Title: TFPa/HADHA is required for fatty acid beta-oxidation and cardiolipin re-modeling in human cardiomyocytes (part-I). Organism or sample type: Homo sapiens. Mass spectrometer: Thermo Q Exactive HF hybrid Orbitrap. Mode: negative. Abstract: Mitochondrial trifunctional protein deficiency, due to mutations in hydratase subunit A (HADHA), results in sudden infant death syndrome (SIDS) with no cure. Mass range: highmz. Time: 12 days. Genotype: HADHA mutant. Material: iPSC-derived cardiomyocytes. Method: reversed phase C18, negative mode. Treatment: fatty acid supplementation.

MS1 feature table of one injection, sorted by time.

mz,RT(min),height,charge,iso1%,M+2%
1587.1109,4.73,1.0e5,1,120,95
1505.0898,4.73,1.0e5,-,-,-
1492.0553,4.73,1.0e5,-,-,-
1851.8729,4.73,8.5e4,2,175,-
1616.0783,4.73,8.2e4,-,-,-
1461.6016,4.73,8.0e4,-,-,-
1550.0834,4.73,7.8e4,1,90,-
1641.0925,4.73,7.5e4,-,-,-
1205.7502,4.73,7.2e4,1,85,-
1363.0270,4.73,6.7e4,1,116,55
1353.0054,4.73,6.6e4,1,98,44
1541.5708,4.73,6.4e4,-,-,-
1906.8697,4.73,5.6e4,-,-,-
1486.1126,4.73,5.6e4,2,166,-
1373.9117,4.73,4.9e4,2,151,-
1480.6039,4.73,4.9e4,1,137,-
1838.8823,4.73,4.9e4,2,185,-
1395.4319,4.73,4.9e4,-,-,-
1451.5624,4.73,4.6e4,-,-,-
1895.3657,4.73,4.4e4,1,62,87
1822.3489,4.73,4.4e4,-,-,-
1450.5795,4.73,4.4e4,-,-,-
1468.5906,4.73,4.2e4,-,-,-
1931.8763,4.73,4.2e4,2,117,-
1802.8389,4.73,4.2e4,1,147,-
1803.3428,4.73,4.0e4,2,157,-
1494.5958,4.73,3.7e4,-,-,-
1565.6044,4.73,3.5e4,-,-,-
1739.1957,4.73,3.3e4,2,111,-
1826.3705,4.73,3.3e4,2,337,-
1751.7043,4.73,2.9e4,-,-,-
1908.8706,4.73,2.8e4,2,122,-
1386.4199,4.73,2.6e4,2,135,-
1491.5907,4.73,2.5e4,-,-,-
1901.3505,4.73,2.4e4,-,-,-
1537.0938,4.74,1.6e5,1,57,-
1514.0375,4.74,1.2e5,-,-,-
1499.1011,4.74,1.1e5,2,132,-
1562.1008,4.74,8.6e4,-,-,-
1863.8742,4.74,7.7e4,2,133,-
1221.7448,4.74,7.6e4,1,67,-
1450.0740,4.74,6.7e4,-,-,-
1462.1034,4.74,6.1e4,-,-,-
1890.3711,4.74,5.6e4,2,114,-
1510.6128,4.74,5.5e4,2,207,-
1523.6187,4.74,4.9e4,1,120,-
1902.3681,4.74,4.6e4,2,115,-
1875.8824,4.74,4.2e4,2,114,-
1534.1103,4.74,4.1e4,1,99,-
1518.6071,4.74,4.1e4,1,95,-
1875.3697,4.74,3.7e4,1,128,-
1862.3666,4.74,3.5e4,1,177,-
1505.6042,4.74,3.2e4,1,146,103
1888.8879,4.74,3.1e4,2,155,-
1884.8653,4.74,2.6e4,2,123,-
1945.3772,4.74,2.6e4,-,-,-
1927.8829,4.74,2.5e4,1,168,-
1597.1229,4.75,1.6e5,-,-,-
1389.0424,4.75,1.3e5,1,85,44
1539.6161,4.75,1.1e5,1,84,25
1402.0439,4.75,1.1e5,1,53,44
1610.0980,4.75,9.0e4,1,85,62
1666.1005,4.75,8.3e4,1,95,74
1528.5968,4.75,7.3e4,-,-,-
1906.3683,4.75,7.1e4,1,78,-
1915.8792,4.75,5.5e4,1,106,-
1376.0542,4.75,5.2e4,1,60,-
1537.6183,4.75,5.2e4,2,178,-
1550.6326,4.75,4.2e4,1,138,-
1916.3868,4.75,4.1e4,2,142,-
1583.1207,4.75,4.0e4,-,-,-
1882.8670,4.75,3.9e4,2,131,-
1929.3833,4.75,3.6e4,2,129,-
1449.0755,4.75,3.2e4,-,-,-
1942.8721,4.75,3.1e4,1,91,95
1392.0041,4.75,3.1e4,1,99,-
1920.8796,4.75,3.0e4,-,-,-
1580.1053,4.75,2.9e4,-,-,-
1936.3559,4.75,2.2e4,1,112,-
1379.0136,4.76,1.6e5,1,87,-
1966.3281,4.76,6.0e4,-,-,-
1415.8279,4.76,4.1e4,1,83,-
1907.8723,4.76,3.2e4,-,-,-
1956.8880,4.76,2.9e4,-,-,-
1382.0215,4.76,2.2e4,-,-,-
1955.3793,4.76,2.2e4,-,-,-
1482.0743,4.76,1.4e5,1,84,51
1918.3843,4.76,5.8e4,1,117,66
1394.9870,4.76,5.2e4,1,79,-
1503.5989,4.76,3.7e4,-,-,-
1400.4311,4.76,3.4e4,-,-,-
1630.1459,4.76,3.3e4,-,-,-
1421.0034,4.76,3.2e4,1,84,-
1601.0757,4.76,2.3e4,-,-,-
1519.1495,4.76,9.8e4,1,103,62
1347.9678,4.76,9.5e4,1,70,72
1286.7566,4.76,8.3e4,1,70,-
1330.2665,4.76,7.7e4,-,-,-
1381.0178,4.76,6.7e4,-,-,-
1321.9544,4.76,5.6e4,1,83,66
1965.3293,4.76,5.4e4,-,-,-
1578.0955,4.76,5.4e4,1,78,-
1511.0229,4.76,5.2e4,1,77,100
1919.8716,4.76,4.6e4,-,-,-
1402.0681,4.76,4.1e4,-,-,-
1967.3297,4.76,3.9e4,-,-,-
1418.0264,4.76,3.4e4,1,87,56
1932.8803,4.76,2.4e4,-,-,-
1378.4471,4.76,2.3e4,-,-,-
1435.0007,4.76,2.3e4,-,-,-
1487.0291,4.77,1.5e5,1,80,38
1261.7374,4.77,7.7e4,1,66,27
1474.0362,4.77,6.6e4,1,69,-
1450.8382,4.77,5.9e4,2,153,-
1462.0186,4.77,4.5e4,1,60,-
1485.0047,4.77,4.1e4,1,80,-
1397.9834,4.77,4.0e4,1,79,-
1473.0550,4.77,3.6e4,-,-,-
1477.0576,4.77,3.6e4,-,-,-
1505.1265,4.77,3.5e4,-,-,-
1371.9666,4.77,2.8e4,1,51,-
1593.0895,4.77,1.5e5,-,-,-
1650.0738,4.77,4.0e4,-,-,-
1392.4541,4.77,2.7e4,-,-,-
1330.7666,4.77,1.3e5,2,81,-
1588.0616,4.77,1.0e5,1,93,-
1536.0315,4.77,7.6e4,1,103,-
1604.1196,4.77,7.4e4,-,-,-
1500.0652,4.77,6.7e4,1,68,-
1225.7718,4.77,6.2e4,-,-,-
1616.1543,4.77,5.3e4,1,114,-
1408.0392,4.77,2.9e4,-,-,-
1288.7633,4.77,2.7e4,-,-,-
1663.1283,4.77,2.6e4,1,117,74
1635.1338,4.77,2.4e4,-,-,-
1586.0482,4.77,2.3e4,-,-,-
1390.9517,4.77,2.3e4,2,137,-
1991.3427,4.78,9.5e4,1,124,73
1828.1656,4.78,6.4e4,1,113,63
1725.1104,4.78,5.9e4,-,-,-
1719.1444,4.78,4.9e4,1,98,110
1675.0925,4.78,4.7e4,1,105,-
1745.1586,4.78,4.5e4,1,118,67
1699.0790,4.78,2.4e4,1,145,-
1341.8036,4.78,2.4e4,1,71,43
1727.1280,4.78,1.7e5,1,91,51
1651.0798,4.78,6.6e4,-,-,-
1605.1206,4.78,6.0e4,1,59,34
1600.1463,4.78,5.7e4,1,44,-
1677.1051,4.78,5.2e4,-,-,-
1585.1360,4.78,4.6e4,1,57,-
1687.1014,4.78,4.3e4,1,133,-
1615.0822,4.78,2.8e4,-,-,-
1493.0535,4.78,2.5e4,-,-,-
1798.1183,4.79,4.3e4,1,102,70
1824.1316,4.79,3.0e4,1,112,58
1612.0662,4.80,9.3e4,1,96,-
1494.0492,4.80,1.5e5,1,89,56
1726.1181,4.80,8.3e4,-,-,-
1636.0810,4.80,6.9e4,1,52,64
1652.0913,4.80,6.7e4,1,73,-
1610.0649,4.80,6.0e4,-,-,-
1444.0394,4.80,4.6e4,1,87,-
1678.1066,4.80,3.5e4,1,61,-
1552.0828,4.80,2.3e4,-,-,-
1452.0424,4.80,1.8e5,1,93,48
1479.0585,4.80,1.3e5,1,42,-
1751.1275,4.81,6.3e4,1,112,76
1455.0452,4.81,1.5e5,-,-,-
1254.7661,4.81,9.1e4,1,72,35
1654.1202,4.81,6.6e4,1,88,-
1618.1001,4.81,6.0e4,-,-,-
1549.0849,4.81,5.6e4,-,-,-
1657.1302,4.81,2.1e4,-,-,-
1227.7487,4.82,7.0e4,1,79,67
1690.1235,4.82,5.0e4,1,96,53
1394.9852,4.82,3.3e4,1,81,-
1468.0186,4.82,2.2e4,1,87,-
1446.0120,4.82,2.1e4,1,57,48
1531.1461,4.83,4.0e4,-,-,-
1533.1603,4.83,3.3e4,-,-,-
1471.0238,4.83,2.2e4,-,-,-
1956.3874,4.83,3.4e4,-,-,-
1484.0807,4.83,2.1e4,-,-,-
1621.9312,4.84,3.8e4,1,73,-
1704.1382,4.84,9.9e4,1,101,-
1506.0638,4.84,9.5e4,-,-,-
1621.8823,4.84,5.4e4,2,100,-
1628.1546,4.84,3.2e4,-,-,-
1229.9763,4.84,2.1e4,1,62,-
1495.1464,4.85,8.4e4,1,90,47
1591.1169,4.85,7.2e4,2,184,-
1532.1564,4.85,5.2e4,-,-,-
1943.3979,4.85,5.1e4,2,203,-
1931.3876,4.85,3.2e4,2,298,-
1981.3957,4.85,3.0e4,-,-,-
1930.8928,4.85,2.9e4,-,-,-
1593.6267,4.85,2.9e4,-,-,-
1918.3876,4.85,2.7e4,2,216,-
1968.3936,4.85,2.5e4,2,207,-
